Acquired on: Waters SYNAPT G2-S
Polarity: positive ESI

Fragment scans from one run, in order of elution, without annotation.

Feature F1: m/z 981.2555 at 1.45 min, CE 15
mass/charge Height
207.028 27.3
221.082 76.9
281.045 81.9
282.049 34.4
341.008 73.1
342.012 31.0
355.064 73.2
429.081 69.5
430.085 29.4
981.259 100.0

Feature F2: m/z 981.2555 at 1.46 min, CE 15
mass/charge Height
221.081 52.4
281.046 100.0
283.044 34.2
341.011 58.7
355.060 70.8
357.062 26.2
429.080 35.1
430.079 30.6
503.099 46.9
981.252 42.6

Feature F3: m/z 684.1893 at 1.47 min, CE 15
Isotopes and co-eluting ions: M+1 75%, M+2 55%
mass/charge Height
207.028 21.2
221.080 32.4
266.996 20.3
281.046 16.1
341.012 100.0
343.008 15.8
355.063 30.3
429.081 51.1
430.080 25.4
684.192 31.4

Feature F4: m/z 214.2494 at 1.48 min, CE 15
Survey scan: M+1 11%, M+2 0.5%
mass/charge Height
57.051 17.3
93.042 13.8
99.132 22.4
106.037 17.6
133.061 16.7
154.053 27.2
204.854 16.1
209.115 16.4
212.025 17.3
214.247 100.0

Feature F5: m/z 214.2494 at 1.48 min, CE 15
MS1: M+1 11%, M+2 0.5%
mass/charge Height
101.002 15.8
118.061 20.8
141.050 28.3
142.063 23.3
154.126 20.0
159.065 18.3
168.103 50.0
200.090 25.0
205.004 18.3
214.252 100.0

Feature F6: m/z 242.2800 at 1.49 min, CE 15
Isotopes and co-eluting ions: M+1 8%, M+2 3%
mass/charge Height
60.977 78.6
67.013 65.5
68.919 42.2
103.056 50.0
119.048 47.7
135.077 67.7
181.042 43.3
203.087 73.2
216.767 45.5
242.279 100.0

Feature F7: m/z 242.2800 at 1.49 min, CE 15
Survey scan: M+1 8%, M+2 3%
mass/charge Height
95.084 11.4
131.047 16.2
168.195 17.7
188.137 24.7
194.990 13.7
195.146 12.9
208.092 21.8
217.042 15.5
228.089 14.4
242.278 100.0

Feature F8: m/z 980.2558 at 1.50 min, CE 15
mass/charge Height
221.079 72.4
281.045 100.0
341.012 58.2
342.012 14.3
355.064 83.9
356.065 21.1
429.082 61.1
430.077 27.3
503.096 18.4
980.253 37.0

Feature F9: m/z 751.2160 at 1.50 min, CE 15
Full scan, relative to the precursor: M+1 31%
mass/charge Height
99.969 57.5
257.865 62.1
365.796 88.5
397.119 57.5
410.250 62.1
454.681 70.1
525.838 100.0
537.162 59.8
576.102 50.6
639.416 51.7

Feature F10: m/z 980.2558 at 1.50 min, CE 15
mass/charge Height
221.078 36.9
281.046 100.0
282.044 19.4
341.012 37.3
355.062 53.8
356.066 20.4
429.079 46.9
430.084 21.7
503.094 16.8
980.265 31.4

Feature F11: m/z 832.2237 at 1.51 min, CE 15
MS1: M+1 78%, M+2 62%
mass/charge Height
221.081 36.2
266.996 18.7
281.045 45.9
282.045 14.9
341.011 23.0
355.063 100.0
357.061 14.2
415.028 13.2
759.526 14.7
832.225 17.5

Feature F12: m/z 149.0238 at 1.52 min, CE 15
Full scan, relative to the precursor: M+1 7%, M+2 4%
mass/charge Height
51.043 46.9
75.969 100.0
133.027 81.6
140.887 30.6

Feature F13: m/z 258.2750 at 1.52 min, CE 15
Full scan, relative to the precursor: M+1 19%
mass/charge Height
93.050 66.7
102.068 75.4
147.077 58.0
158.941 50.7
168.099 52.2
188.982 49.3
200.082 100.0
226.081 58.0
227.115 66.7
246.900 55.0

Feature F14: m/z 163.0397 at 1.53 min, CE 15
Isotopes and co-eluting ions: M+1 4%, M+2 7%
mass/charge Height
65.055 100.0
78.983 21.0
91.052 54.0
109.050 15.0
116.991 32.0

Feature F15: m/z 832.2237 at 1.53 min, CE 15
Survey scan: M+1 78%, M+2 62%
mass/charge Height
221.080 68.6
266.996 47.0
281.044 51.9
283.043 50.6
341.017 24.0
355.062 100.0
356.065 54.1
429.079 30.1
503.100 31.8
832.218 68.3

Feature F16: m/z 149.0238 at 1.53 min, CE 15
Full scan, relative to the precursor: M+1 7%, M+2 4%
mass/charge Height
125.490 39.2
133.998 100.0

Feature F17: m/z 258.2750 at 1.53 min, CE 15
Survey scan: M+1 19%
mass/charge Height
58.064 49.3
111.089 27.2
142.964 51.9
156.080 29.7
156.869 36.1
159.034 29.1
176.118 23.4
195.097 32.3
217.079 32.9
258.274 100.0

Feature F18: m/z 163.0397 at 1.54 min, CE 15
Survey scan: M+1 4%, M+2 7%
mass/charge Height
82.997 58.0
83.996 100.0
107.057 30.0
120.077 82.0
134.057 42.0
136.111 32.0
147.009 30.0

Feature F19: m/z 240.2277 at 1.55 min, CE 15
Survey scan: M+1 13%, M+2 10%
mass/charge Height
50.048 60.2
60.946 59.4
71.021 55.5
77.888 57.0
83.993 64.1
85.919 75.8
128.080 81.3
163.168 60.2
165.832 77.4
240.231 100.0

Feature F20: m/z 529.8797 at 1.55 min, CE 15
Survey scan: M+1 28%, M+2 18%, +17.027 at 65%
mass/charge Height
111.114 100.0
173.211 86.6
283.257 80.5
319.131 74.4
321.320 82.9
357.895 91.5
449.251 87.8
450.813 81.7
511.158 85.4
524.346 84.1

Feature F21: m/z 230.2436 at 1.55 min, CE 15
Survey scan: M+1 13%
mass/charge Height
71.994 67.3
107.058 38.8
115.082 46.8
130.064 49.0
145.049 40.4
148.082 44.9
173.077 44.9
173.100 87.7
185.079 46.9
212.234 100.0

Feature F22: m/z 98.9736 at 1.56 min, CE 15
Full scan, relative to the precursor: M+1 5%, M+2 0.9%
mass/charge Height
51.968 100.0

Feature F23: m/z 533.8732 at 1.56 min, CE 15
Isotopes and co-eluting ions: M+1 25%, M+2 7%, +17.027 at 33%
mass/charge Height
207.037 57.4
208.111 52.4
281.037 38.7
281.049 100.0
360.833 30.8
361.202 35.7
443.842 40.7
461.294 41.6
491.184 40.7
494.041 34.1

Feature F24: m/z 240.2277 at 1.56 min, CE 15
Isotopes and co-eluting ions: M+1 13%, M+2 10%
mass/charge Height
84.080 59.8
93.069 22.2
98.976 59.0
105.042 24.8
126.030 36.7
135.079 27.3
182.082 28.2
200.983 59.8
222.160 31.6
240.229 100.0

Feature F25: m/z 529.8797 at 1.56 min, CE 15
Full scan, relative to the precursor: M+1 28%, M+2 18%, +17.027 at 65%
mass/charge Height
189.090 72.4
203.087 100.0
234.093 77.0
251.139 67.8
316.213 64.4
397.750 90.8
413.835 52.9
432.265 49.4
477.153 52.9
484.176 56.3

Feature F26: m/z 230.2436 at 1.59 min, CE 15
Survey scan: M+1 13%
mass/charge Height
91.054 67.2
103.017 48.4
147.061 79.7
149.935 100.0
170.097 50.0
174.102 45.3
185.108 64.1
190.114 32.8
191.088 40.6
216.138 29.7

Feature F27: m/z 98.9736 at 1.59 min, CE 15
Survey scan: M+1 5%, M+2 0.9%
mass/charge Height
81.526 100.0

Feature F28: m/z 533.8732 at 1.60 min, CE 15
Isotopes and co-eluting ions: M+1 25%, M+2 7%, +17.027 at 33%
mass/charge Height
108.079 18.7
147.062 26.4
196.028 23.2
207.112 18.7
281.046 100.0
341.164 20.5
382.140 15.9
483.879 25.5
503.098 21.9
503.108 20.4

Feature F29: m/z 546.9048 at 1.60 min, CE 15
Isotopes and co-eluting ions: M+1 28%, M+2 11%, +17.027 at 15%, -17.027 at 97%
mass/charge Height
144.896 48.7
235.818 69.6
245.885 75.7
258.895 46.6
280.260 100.0
287.161 47.3
428.260 48.7
474.864 67.6
508.736 49.3
533.876 51.6

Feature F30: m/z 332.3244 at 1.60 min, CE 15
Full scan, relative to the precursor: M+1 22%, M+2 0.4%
mass/charge Height
91.054 45.7
92.055 15.4
110.133 15.1
121.064 14.9
211.038 17.9
240.263 37.0
240.268 20.7
241.268 33.3
328.090 17.4
332.326 100.0
